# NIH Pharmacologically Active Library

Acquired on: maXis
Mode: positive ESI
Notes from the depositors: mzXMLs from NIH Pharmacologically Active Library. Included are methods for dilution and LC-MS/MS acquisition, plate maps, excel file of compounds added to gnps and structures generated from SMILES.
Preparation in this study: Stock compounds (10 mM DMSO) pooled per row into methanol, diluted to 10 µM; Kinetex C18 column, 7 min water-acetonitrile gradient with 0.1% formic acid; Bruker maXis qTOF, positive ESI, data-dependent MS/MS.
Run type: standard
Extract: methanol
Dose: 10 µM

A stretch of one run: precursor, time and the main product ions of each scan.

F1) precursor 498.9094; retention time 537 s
```text
pk 496.8340 37
pk 496.5630 24
pk 496.4832 20
pk 496.3723 27
pk 495.5258 26
pk 491.7406 20
pk 479.3560 18
pk 478.3892 16
pk 456.3311 27
pk 456.2588 33
pk 440.2096 20
pk 405.1263 27
pk 397.3524 22
pk 338.9303 16
pk 333.2421 27
pk 329.2070 23
pk 295.0937 19
pk 253.2041 27
pk 246.0567 29
pk 242.1419 20
pk 233.1587 36
pk 228.1743 22
pk 226.9474 61
pk 197.1315 24
pk 184.8871 51
pk 158.9663 100
pk 90.9732 34
```

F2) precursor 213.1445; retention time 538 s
```text
pk 211.1283 30
pk 211.0907 20
pk 199.1233 22
pk 198.1167 27
pk 197.1063 18
pk 196.0974 24
pk 195.1052 23
pk 194.8356 17
pk 184.1047 22
pk 183.0948 100
pk 182.0943 18
pk 181.1339 25
pk 181.0803 30
pk 172.1254 27
pk 172.0889 17
pk 171.1242 31
pk 171.1059 18
pk 169.0865 32
pk 169.0684 22
pk 167.0714 20
pk 157.0806 21
pk 156.0702 28
pk 155.0654 19
pk 153.0545 17
pk 144.0917 22
pk 142.0634 17
pk 142.0136 26
pk 141.0651 28
```

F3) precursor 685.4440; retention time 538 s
```text
pk 685.4447 100
pk 683.4441 20
pk 682.6240 12
pk 682.4967 21
pk 648.7812 14
pk 647.4133 19
pk 634.4189 12
pk 619.3948 16
pk 591.3570 13
pk 551.4990 14
pk 502.8182 12
pk 483.8154 13
pk 477.5624 14
pk 401.2180 13
pk 389.2367 16
pk 350.8872 14
pk 340.0818 13
pk 320.2802 12
pk 315.1828 14
pk 311.9470 14
pk 265.9785 12
pk 243.0470 14
pk 235.9324 11
pk 207.0332 11
pk 174.1629 12
pk 173.1636 11
pk 149.0455 12
pk 134.0940 12
```

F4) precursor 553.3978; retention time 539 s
```text
pk 551.6144 15
pk 551.5411 17
pk 551.4200 26
pk 551.3622 44
pk 550.6363 22
pk 550.6204 22
pk 534.3687 18
pk 532.4243 21
pk 521.3097 16
pk 485.9891 14
pk 337.0167 16
pk 315.1945 18
pk 314.1894 38
pk 313.1821 100
pk 312.1791 20
pk 265.9590 17
pk 263.1976 36
pk 255.9796 14
pk 236.9331 14
pk 219.0852 17
pk 216.1053 20
pk 212.0663 16
pk 212.0402 13
pk 210.8103 15
pk 158.9617 16
pk 156.0732 18
pk 135.1169 15
pk 129.9867 16
```

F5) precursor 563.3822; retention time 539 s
```text
pk 563.3746 100
pk 561.6927 30
pk 561.4869 15
pk 561.4033 36
pk 561.3060 13
pk 560.5047 12
pk 560.3939 13
pk 560.3633 18
pk 546.4999 13
pk 537.3633 12
pk 526.3249 17
pk 522.4737 12
pk 522.3918 15
pk 521.3506 15
pk 499.0897 28
pk 471.9293 11
pk 432.8618 15
pk 415.2841 11
pk 387.2257 16
pk 361.2750 13
pk 351.7900 11
pk 321.1820 14
pk 283.1483 12
pk 282.2782 16
pk 236.0058 15
pk 226.9607 37
pk 226.8983 16
pk 158.9618 27
```

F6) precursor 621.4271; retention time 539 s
```text
pk 621.4212 100
pk 619.4037 54
pk 618.5313 19
pk 590.4039 33
pk 585.8428 18
pk 575.3835 19
pk 572.4559 19
pk 561.3956 26
pk 548.3859 20
pk 539.3167 29
pk 538.7345 18
pk 504.9179 18
pk 469.2999 17
pk 465.2258 17
pk 387.2140 17
pk 346.2351 18
pk 331.1852 17
pk 314.2308 18
pk 313.1814 45
pk 311.2865 22
pk 236.2902 17
pk 217.0748 22
pk 198.0015 17
pk 186.0852 20
pk 158.9650 45
pk 142.0658 17
pk 135.0059 16
pk 130.9870 25
```

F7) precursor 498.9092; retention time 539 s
```text
pk 497.3306 30
pk 496.4876 25
pk 496.3191 25
pk 463.1247 34
pk 455.3285 29
pk 449.3936 28
pk 449.2459 25
pk 444.0135 28
pk 411.2867 27
pk 365.1971 26
pk 360.1826 26
pk 334.8426 32
pk 329.2467 28
pk 282.1678 26
pk 265.7903 26
pk 264.2642 28
pk 248.2407 26
pk 243.1960 36
pk 243.1153 28
pk 238.2492 27
pk 226.9463 96
pk 218.0142 26
pk 184.8918 46
pk 171.0253 32
pk 158.9621 100
pk 134.1032 42
pk 129.9935 27
pk 58.0155 34
```

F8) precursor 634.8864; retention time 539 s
```text
pk 632.4473 40
pk 606.7057 29
pk 585.8235 25
pk 564.9190 31
pk 523.3430 27
pk 505.4861 32
pk 493.3617 30
pk 480.4111 40
pk 479.2645 32
pk 463.2146 27
pk 437.2830 24
pk 357.1371 23
pk 326.9647 28
pk 311.1882 27
pk 273.1608 25
pk 252.8906 33
pk 239.1255 30
pk 232.1933 27
pk 227.9488 32
pk 226.9518 76
pk 218.9129 23
pk 199.1008 26
pk 184.8844 24
pk 158.9644 100
pk 134.9989 31
pk 129.9865 28
pk 104.9627 24
pk 55.0868 27
```

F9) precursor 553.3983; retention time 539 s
```text
pk 551.8266 4
pk 551.6398 4
pk 551.3533 7
pk 550.6178 4
pk 540.4917 5
pk 509.3824 6
pk 465.2745 4
pk 424.2675 4
pk 315.1779 9
pk 314.1859 21
pk 313.2304 7
pk 313.1803 100
pk 312.1744 12
pk 303.8036 4
pk 299.2177 4
pk 281.0564 4
pk 280.9991 5
pk 277.9713 4
pk 263.1969 4
pk 248.9092 4
pk 226.0868 4
pk 210.9636 5
pk 158.9675 5
pk 157.9243 4
pk 126.9662 4
pk 113.8861 4
pk 107.1455 4
pk 76.9225 4
```

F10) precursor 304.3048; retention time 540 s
```text
pk 304.3019 56
pk 286.2514 21
pk 276.1440 27
pk 274.1553 20
pk 262.1204 21
pk 261.1479 21
pk 254.8982 22
pk 241.0407 18
pk 233.1193 21
pk 214.1583 20
pk 213.2358 22
pk 212.2376 100
pk 197.1148 21
pk 185.0740 23
pk 184.1303 23
pk 172.1021 26
pk 171.8463 22
pk 166.0851 20
pk 157.0770 27
pk 153.0719 22
pk 146.0912 23
pk 138.0851 23
pk 135.1031 19
pk 132.0827 21
pk 130.0662 23
pk 92.0586 20
pk 91.0549 81
pk 49.9451 26
```

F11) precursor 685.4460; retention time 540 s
```text
pk 683.4377 100
pk 683.1289 49
pk 682.4476 52
pk 670.8458 51
pk 643.4950 48
pk 629.4212 52
pk 616.4169 53
pk 597.3741 52
pk 565.9843 48
pk 525.3486 48
pk 499.2813 57
pk 476.3023 53
pk 472.2756 51
pk 461.3492 64
pk 429.1005 54
pk 419.0038 51
pk 365.2164 57
pk 322.2103 63
pk 313.1844 64
pk 309.1204 57
pk 286.8578 59
pk 265.9610 52
pk 226.9517 52
pk 193.1669 64
pk 184.9062 52
pk 160.1223 64
pk 156.0837 71
pk 149.0480 47
```

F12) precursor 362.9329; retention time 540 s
```text
pk 361.2299 52
pk 360.3528 70
pk 360.2886 41
pk 360.1602 48
pk 329.1640 80
pk 308.3825 30
pk 300.2618 57
pk 280.1924 61
pk 274.2146 46
pk 266.8428 54
pk 266.1864 98
pk 264.1608 75
pk 259.1547 73
pk 249.1448 66
pk 245.9320 54
pk 226.9530 75
pk 202.1653 64
pk 184.1114 57
pk 175.1125 95
pk 172.0759 100
pk 162.1332 61
pk 158.9606 86
pk 158.0212 70
pk 128.1035 64
pk 120.0809 75
pk 91.0530 77
pk 90.9714 61
pk 58.9379 61
```

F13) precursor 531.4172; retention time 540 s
```text
pk 529.3846 42
pk 493.3576 35
pk 491.3256 31
pk 489.3210 28
pk 483.3868 29
pk 482.2891 37
pk 451.2015 26
pk 418.2301 29
pk 397.9242 29
pk 376.1523 26
pk 361.1240 29
pk 306.2159 27
pk 254.2124 29
pk 228.0241 33
pk 199.1403 39
pk 177.0212 32
pk 159.0161 38
pk 158.9649 27
pk 155.0704 26
pk 150.9028 32
pk 140.1438 25
pk 137.8770 42
pk 105.0016 100
pk 104.0857 49
pk 95.0054 44
pk 82.9103 39
pk 60.9300 35
pk 50.9388 26
```

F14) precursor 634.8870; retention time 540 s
```text
pk 631.4627 31
pk 626.5783 33
pk 599.3750 35
pk 585.8721 47
pk 584.3785 45
pk 572.2897 38
pk 552.3831 41
pk 421.2148 36
pk 419.2076 33
pk 399.1877 29
pk 387.2612 31
pk 363.9168 35
pk 350.1944 33
pk 347.1210 29
pk 301.1626 40
pk 278.1605 29
pk 272.1520 36
pk 238.2002 28
pk 227.9570 47
pk 226.9511 100
pk 219.0205 28
pk 160.9671 40
pk 159.9662 29
pk 159.0286 30
pk 158.9638 97
pk 151.9682 39
pk 151.1792 33
pk 108.0832 33
```

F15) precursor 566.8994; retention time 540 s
```text
pk 565.3962 24
pk 564.3879 54
pk 563.3782 24
pk 533.3252 24
pk 524.4275 21
pk 497.1844 18
pk 490.3340 18
pk 435.3585 18
pk 419.2850 17
pk 364.2396 20
pk 333.1696 20
pk 317.2565 26
pk 307.6804 22
pk 283.2791 27
pk 248.9312 20
pk 227.9580 22
pk 226.9479 53
pk 224.1488 19
pk 219.1059 17
pk 216.0645 28
pk 197.9708 19
pk 194.0892 18
pk 184.8954 17
pk 176.9715 19
pk 160.9671 20
pk 158.9631 100
pk 122.0979 23
pk 121.0972 19
```

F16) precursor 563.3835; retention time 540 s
```text
pk 563.3804 100
pk 561.3985 20
pk 561.3239 20
pk 538.3330 22
pk 527.2662 13
pk 525.4014 14
pk 519.4214 18
pk 491.2600 15
pk 490.3382 12
pk 486.3625 18
pk 467.3147 15
pk 441.2210 20
pk 435.3253 21
pk 392.3183 15
pk 388.2645 18
pk 388.2253 13
pk 294.1646 15
pk 270.1496 19
pk 247.1226 13
pk 229.1375 13
pk 226.9536 50
pk 225.0555 18
pk 215.1206 15
pk 198.1305 13
pk 175.1467 13
pk 158.9649 33
pk 157.0720 15
pk 81.0488 16
```

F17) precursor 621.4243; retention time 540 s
```text
pk 621.4185 100
pk 618.6450 21
pk 554.4066 26
pk 553.3864 55
pk 500.3714 17
pk 470.3572 20
pk 417.2010 19
pk 340.3557 22
pk 315.7021 17
pk 315.1967 20
pk 315.1696 29
pk 314.1862 18
pk 313.1813 78
pk 312.1722 21
pk 311.2984 49
pk 309.1309 20
pk 286.0797 20
pk 263.1954 19
pk 246.1724 25
pk 240.1794 22
pk 238.9441 17
pk 235.0377 26
pk 197.9848 20
pk 174.9466 18
pk 158.9633 22
pk 155.0630 17
pk 94.0649 38
pk 55.9484 17
```

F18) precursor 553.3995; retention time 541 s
```text
pk 551.3608 3
pk 315.1805 5
pk 314.1851 19
pk 313.1818 100
pk 312.1703 2
pk 264.2028 3
pk 263.1969 8
```

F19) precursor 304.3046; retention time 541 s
```text
pk 304.3033 50
pk 302.2784 24
pk 302.1929 20
pk 291.1210 19
pk 288.2248 19
pk 286.1202 21
pk 284.1676 20
pk 278.2735 23
pk 277.1624 21
pk 276.1458 20
pk 274.1357 20
pk 261.2706 19
pk 258.1082 23
pk 249.1543 23
pk 245.1057 25
pk 233.0800 27
pk 213.2391 28
pk 212.2379 100
pk 192.1367 24
pk 187.1186 28
pk 176.1069 20
pk 174.0450 18
pk 172.1152 22
pk 148.1117 18
pk 136.1462 21
pk 133.0751 25
pk 107.0735 22
pk 91.0542 57
```

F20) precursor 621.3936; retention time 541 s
```text
pk 619.7571 14
pk 619.4996 12
pk 618.3211 14
pk 607.3734 15
pk 584.7024 19
pk 554.4004 23
pk 554.3498 12
pk 553.3929 47
pk 387.0461 14
pk 358.3685 12
pk 346.3392 16
pk 345.1328 12
pk 341.3576 12
pk 331.2327 13
pk 331.2001 14
pk 315.1792 13
pk 314.1832 53
pk 313.1806 100
pk 284.8323 13
pk 263.1989 13
pk 212.1477 15
pk 205.1220 12
pk 197.0647 12
pk 158.9660 32
pk 133.0843 17
pk 109.1034 12
pk 94.0669 15
pk 64.9753 14
```

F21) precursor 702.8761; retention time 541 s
```text
pk 700.4717 23
pk 699.9399 20
pk 698.9714 19
pk 683.4622 25
pk 648.3563 20
pk 646.3854 23
pk 645.3677 48
pk 607.3734 21
pk 553.3916 23
pk 543.3506 22
pk 418.2548 20
pk 389.9254 21
pk 389.0613 19
pk 367.1170 21
pk 360.0320 23
pk 313.1745 29
pk 311.0096 24
pk 252.9828 23
pk 227.9551 33
pk 227.7869 20
pk 226.9538 100
pk 226.8117 18
pk 174.0659 24
pk 159.9688 18
pk 158.9659 62
pk 136.1114 23
pk 122.1046 39
pk 90.9833 28
```

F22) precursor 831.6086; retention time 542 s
```text
pk 829.5891 80
pk 828.5652 71
pk 757.4801 61
pk 722.4703 59
pk 720.4774 100
pk 645.3698 72
pk 607.5156 84
pk 607.3375 88
pk 579.6841 84
pk 569.8501 62
pk 551.2847 59
pk 533.3301 67
pk 532.3378 72
pk 505.2809 71
pk 472.2542 78
pk 385.2783 71
pk 336.9367 64
pk 309.2886 77
pk 277.1227 68
pk 267.0795 74
pk 265.9615 90
pk 265.0733 77
pk 240.8988 70
pk 239.0872 83
pk 226.9537 77
pk 215.1440 74
pk 170.1806 83
pk 151.0741 77
```

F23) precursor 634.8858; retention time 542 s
```text
pk 633.3828 24
pk 631.4470 21
pk 587.4005 23
pk 564.3842 28
pk 555.3015 30
pk 536.2251 23
pk 520.2748 22
pk 505.3578 25
pk 461.2982 34
pk 457.1313 21
pk 372.0989 24
pk 347.1265 30
pk 280.1525 21
pk 255.0573 27
pk 252.8751 27
pk 245.0870 25
pk 242.9574 32
pk 227.0186 22
pk 226.9572 100
pk 219.1090 25
pk 212.9079 25
pk 196.9473 27
pk 184.8901 31
pk 167.8184 39
pk 160.9747 28
pk 158.9665 47
pk 108.0813 20
pk 90.9923 33
```

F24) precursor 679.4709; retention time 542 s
```text
pk 677.4091 35
pk 675.9695 24
pk 663.4482 38
pk 639.5355 30
pk 607.3959 100
pk 591.3916 25
pk 568.4304 30
pk 552.3046 41
pk 551.3440 37
pk 525.4857 24
pk 495.2647 56
pk 488.6743 23
pk 440.2268 23
pk 439.2022 70
pk 383.1306 40
pk 364.0537 34
pk 360.2208 23
pk 355.2181 23
pk 351.2009 28
pk 313.1966 25
pk 295.7029 31
pk 269.1236 23
pk 262.8784 32
pk 159.9662 25
pk 158.9659 41
pk 158.1490 30
pk 150.1289 42
pk 90.9771 23
```

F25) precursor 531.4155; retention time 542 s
```text
pk 529.3684 24
pk 507.3223 12
pk 493.3496 11
pk 491.3211 19
pk 484.3539 14
pk 482.0309 12
pk 447.3538 12
pk 399.1754 12
pk 381.2256 13
pk 360.1372 13
pk 219.1647 13
pk 199.1205 12
pk 198.0939 11
pk 171.1476 15
pk 169.1124 13
pk 159.9610 12
pk 147.0235 15
pk 144.0797 11
pk 143.0900 14
pk 129.0331 12
pk 123.0122 14
pk 121.0927 17
pk 113.1248 13
pk 107.0075 24
pk 106.0039 31
pk 105.0012 100
pk 104.9219 21
pk 99.0911 11
```

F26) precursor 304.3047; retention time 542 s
```text
pk 304.3006 22
pk 302.2859 50
pk 302.2444 12
pk 276.1427 16
pk 275.1446 16
pk 275.1082 16
pk 262.1234 13
pk 259.1129 19
pk 246.2128 13
pk 244.2120 15
pk 243.1029 20
pk 213.2386 16
pk 212.2437 100
pk 211.8432 21
pk 205.1845 19
pk 202.8222 17
pk 197.0951 24
pk 184.1112 14
pk 174.1235 19
pk 174.0920 19
pk 158.0987 18
pk 150.0921 14
pk 134.1101 16
pk 131.0690 21
pk 128.0651 16
pk 105.0769 13
pk 91.0552 60
pk 82.0715 15
```

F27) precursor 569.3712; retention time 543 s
```text
pk 567.4651 30
pk 566.4479 30
pk 533.3856 28
pk 531.3732 38
pk 527.4349 37
pk 525.3391 27
pk 500.9232 33
pk 481.3058 36
pk 349.1483 28
pk 345.8982 29
pk 341.3749 30
pk 334.2419 30
pk 324.2604 39
pk 322.2494 27
pk 311.3072 28
pk 283.2755 34
pk 259.1321 31
pk 255.7153 34
pk 255.0347 30
pk 254.8758 28
pk 233.1009 39
pk 227.9578 38
pk 226.9544 64
pk 193.1225 34
pk 172.1254 32
pk 158.9645 100
pk 129.9935 27
pk 63.9684 37
```

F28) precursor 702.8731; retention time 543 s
```text
pk 700.6974 11
pk 700.4286 9
pk 699.7389 10
pk 699.5809 9
pk 699.4280 9
pk 680.3741 10
pk 646.4160 11
pk 645.3646 22
pk 590.2781 13
pk 559.3367 12
pk 558.4286 10
pk 547.7103 12
pk 518.3329 10
pk 493.6667 11
pk 469.8174 9
pk 467.4047 11
pk 453.8303 10
pk 430.8999 9
pk 409.2831 11
pk 389.8699 9
pk 386.2394 11
pk 372.2059 10
pk 369.8827 11
pk 320.9038 10
pk 252.8685 9
pk 226.9514 100
pk 158.9669 36
pk 149.1330 9
```

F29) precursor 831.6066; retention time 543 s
```text
pk 829.5505 41
pk 828.5403 46
pk 807.0145 42
pk 720.4603 45
pk 719.4631 76
pk 663.4047 53
pk 617.4595 40
pk 558.8802 45
pk 525.3071 47
pk 524.8647 43
pk 482.2975 44
pk 435.1921 45
pk 380.2384 42
pk 360.9081 42
pk 306.1983 42
pk 294.9261 50
pk 270.9755 40
pk 267.0930 50
pk 265.9720 41
pk 247.0755 50
pk 226.9556 100
pk 213.9311 47
pk 191.1005 40
pk 173.0798 45
pk 147.0645 55
pk 135.0012 43
pk 128.9495 40
pk 92.8661 42
```

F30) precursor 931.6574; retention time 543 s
```text
pk 929.6983 37
pk 928.6765 68
pk 927.6554 45
pk 883.6437 37
pk 820.5497 62
pk 672.4288 42
pk 605.9216 54
pk 588.3552 43
pk 324.1099 97
pk 323.1137 56
pk 322.8570 37
pk 306.1083 57
pk 291.1206 35
pk 278.1214 35
pk 277.1019 69
pk 265.9526 61
pk 259.0985 100
pk 249.1092 34
pk 223.0742 39
pk 216.9282 35
pk 207.1391 40
pk 200.8006 39
pk 189.1329 42
pk 186.1205 39
pk 175.1387 39
pk 169.1797 43
pk 157.0594 38
pk 117.0662 40
```
